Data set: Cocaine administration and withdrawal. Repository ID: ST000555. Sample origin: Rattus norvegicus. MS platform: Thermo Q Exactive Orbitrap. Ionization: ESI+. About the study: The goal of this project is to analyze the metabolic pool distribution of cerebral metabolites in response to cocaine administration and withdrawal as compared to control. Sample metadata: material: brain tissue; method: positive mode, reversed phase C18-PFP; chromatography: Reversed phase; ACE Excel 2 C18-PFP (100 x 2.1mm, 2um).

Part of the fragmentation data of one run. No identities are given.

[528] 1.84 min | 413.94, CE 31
137.07 : 13
200.12 : 8
218.12 : 4
224.04 : 16
242.05 : 27
259.99 : 33
277.86 : 100

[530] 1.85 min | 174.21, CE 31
127.21 : 20
128.17 : 100

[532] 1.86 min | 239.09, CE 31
193.09 : 100
194.09 : 5
221.02 : 13
222.04 : 23

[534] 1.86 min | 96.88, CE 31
69.12 : 100
79.37 : 93

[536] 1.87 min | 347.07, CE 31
128.26 : 5
174.18 : 100

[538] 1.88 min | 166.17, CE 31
120.13 : 100
149.04 : 4

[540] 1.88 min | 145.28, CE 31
85.11 : 100
86.13 : 7
99.12 : 7
103.10 : 5
127.15 : 49

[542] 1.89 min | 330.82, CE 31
120.16 : 7
166.07 : 100

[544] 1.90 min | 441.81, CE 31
166.06 : 36
276.16 : 21
297.24 : 35
325.41 : 36
356.42 : 23
358.35 : 37
396.28 : 22
405.44 : 25
406.13 : 23
422.99 : 53
423.60 : 27
424.38 : 100
431.91 : 31
433.35 : 33

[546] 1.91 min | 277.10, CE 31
147.06 : 100
259.10 : 35

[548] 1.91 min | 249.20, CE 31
81.15 : 10
85.08 : 23
95.10 : 17
109.13 : 6
113.04 : 26
121.19 : 6
122.11 : 13
137.18 : 100
138.26 : 11
176.14 : 5
178.15 : 40
179.16 : 6
221.20 : 15
249.23 : 24

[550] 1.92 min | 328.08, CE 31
310.13 : 100

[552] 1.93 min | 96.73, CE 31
55.29 : 5
67.35 : 8
68.23 : 11
69.20 : 100
79.21 : 46
96.98 : 7

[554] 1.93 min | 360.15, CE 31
124.13 : 4
180.11 : 5
198.08 : 100

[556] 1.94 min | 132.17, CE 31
86.14 : 100

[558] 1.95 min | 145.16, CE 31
85.11 : 100
86.17 : 6
103.22 : 5
127.07 : 45

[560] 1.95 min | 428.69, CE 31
347.64 : 100

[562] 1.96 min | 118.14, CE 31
72.13 : 100

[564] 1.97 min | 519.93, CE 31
196.09 : 100
357.99 : 27

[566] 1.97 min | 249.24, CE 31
81.09 : 14
85.09 : 24
95.09 : 17
113.11 : 24
121.32 : 7
122.11 : 15
137.14 : 100
138.24 : 9
176.07 : 7
178.17 : 38
179.28 : 9
193.18 : 6
221.22 : 19
249.22 : 24

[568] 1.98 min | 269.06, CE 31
206.04 : 13
223.09 : 27
251.98 : 100

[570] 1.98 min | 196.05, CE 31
89.18 : 8
121.06 : 46
133.19 : 10
140.12 : 6
164.06 : 27
168.09 : 100
169.13 : 8
177.04 : 4
181.09 : 12
196.17 : 6

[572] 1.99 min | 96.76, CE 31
55.13 : 51
67.24 : 27
68.23 : 16
69.14 : 100
78.10 : 5
79.18 : 45
82.18 : 5
97.10 : 13

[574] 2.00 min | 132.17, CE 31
86.13 : 100

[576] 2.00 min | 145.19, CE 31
85.16 : 100
86.18 : 7
103.16 : 5
127.16 : 45

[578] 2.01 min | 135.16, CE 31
89.25 : 100

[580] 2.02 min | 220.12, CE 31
90.08 : 41
116.10 : 5
184.09 : 26
202.08 : 100

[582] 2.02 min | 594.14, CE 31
239.06 : 6
375.12 : 16
414.99 : 11
432.07 : 100
576.07 : 4

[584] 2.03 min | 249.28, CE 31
81.14 : 13
85.19 : 22
95.05 : 20
109.16 : 5
113.04 : 26
121.09 : 6
122.19 : 21
137.16 : 100
138.11 : 10
176.21 : 6
178.15 : 41
179.15 : 9
221.28 : 14
249.20 : 26

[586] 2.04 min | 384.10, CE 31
252.13 : 100
253.10 : 5

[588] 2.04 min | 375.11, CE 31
340.13 : 67
357.00 : 15
358.00 : 100

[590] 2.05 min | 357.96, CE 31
196.08 : 100
340.07 : 50

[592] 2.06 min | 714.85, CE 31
357.49 : 70
358.18 : 100
553.07 : 53
585.44 : 30
641.38 : 34
642.87 : 57
693.19 : 92
695.81 : 30
697.09 : 43
698.54 : 64
701.79 : 49
704.50 : 46
705.98 : 29
706.71 : 36

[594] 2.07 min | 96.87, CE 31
55.07 : 29
56.17 : 12
69.03 : 100
79.10 : 77
97.26 : 19

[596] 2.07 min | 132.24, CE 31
86.11 : 100

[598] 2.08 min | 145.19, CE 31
85.10 : 100
86.18 : 7
103.04 : 5
127.05 : 45

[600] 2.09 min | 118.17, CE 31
72.12 : 100

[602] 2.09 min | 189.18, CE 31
132.21 : 19
143.16 : 100
171.01 : 57

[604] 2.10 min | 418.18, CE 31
384.31 : 13
387.78 : 6
400.05 : 100
401.02 : 7
406.97 : 16

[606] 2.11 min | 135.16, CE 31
89.16 : 100

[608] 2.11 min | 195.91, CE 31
70.11 : 9
138.17 : 6
154.16 : 5
163.93 : 100
177.11 : 5
178.12 : 8

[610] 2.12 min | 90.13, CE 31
61.45 : 10
62.12 : 17
72.07 : 100
73.09 : 9

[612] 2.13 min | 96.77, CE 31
55.15 : 26
69.15 : 100
79.13 : 49

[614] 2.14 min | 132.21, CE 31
86.11 : 100

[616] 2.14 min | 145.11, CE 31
85.11 : 100
86.11 : 7
103.07 : 5
127.07 : 43

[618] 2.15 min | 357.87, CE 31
196.16 : 100
257.26 : 10
258.37 : 13
268.35 : 9
269.17 : 27
297.19 : 11
298.30 : 10
301.25 : 42
311.16 : 9
312.11 : 10
339.23 : 36
340.17 : 37
347.25 : 12
348.39 : 16

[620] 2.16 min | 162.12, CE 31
105.18 : 19
115.10 : 10
116.11 : 21
117.13 : 11
118.06 : 19
129.93 : 26
132.03 : 39
133.10 : 13
134.14 : 18
135.05 : 21
143.16 : 35
144.07 : 54
145.09 : 53
162.15 : 100

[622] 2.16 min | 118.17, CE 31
72.14 : 100

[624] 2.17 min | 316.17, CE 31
270.10 : 100
271.11 : 10

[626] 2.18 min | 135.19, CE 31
89.11 : 100

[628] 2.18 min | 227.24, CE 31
209.20 : 100

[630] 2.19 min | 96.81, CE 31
55.11 : 47
67.08 : 8
67.98 : 26
69.20 : 100
78.33 : 13
79.12 : 82

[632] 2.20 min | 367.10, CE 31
229.15 : 11
331.15 : 11
349.13 : 100

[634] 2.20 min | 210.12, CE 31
191.17 : 26
192.14 : 100
193.13 : 42

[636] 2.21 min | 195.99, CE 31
137.07 : 46
154.07 : 100
164.00 : 6
179.09 : 6

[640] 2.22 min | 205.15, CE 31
188.06 : 100

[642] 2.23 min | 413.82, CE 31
188.10 : 31
191.17 : 4
192.13 : 18
193.15 : 7
205.10 : 92
210.08 : 100

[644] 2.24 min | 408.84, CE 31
188.19 : 28
205.08 : 100

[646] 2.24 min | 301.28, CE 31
101.23 : 12
145.12 : 93
146.12 : 10
159.13 : 50
160.15 : 16
201.17 : 66
202.19 : 17
203.17 : 16
230.18 : 12
244.21 : 100
245.22 : 39
271.31 : 10
286.20 : 88
287.22 : 16

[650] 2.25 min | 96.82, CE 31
55.03 : 65
69.20 : 100
80.01 : 49
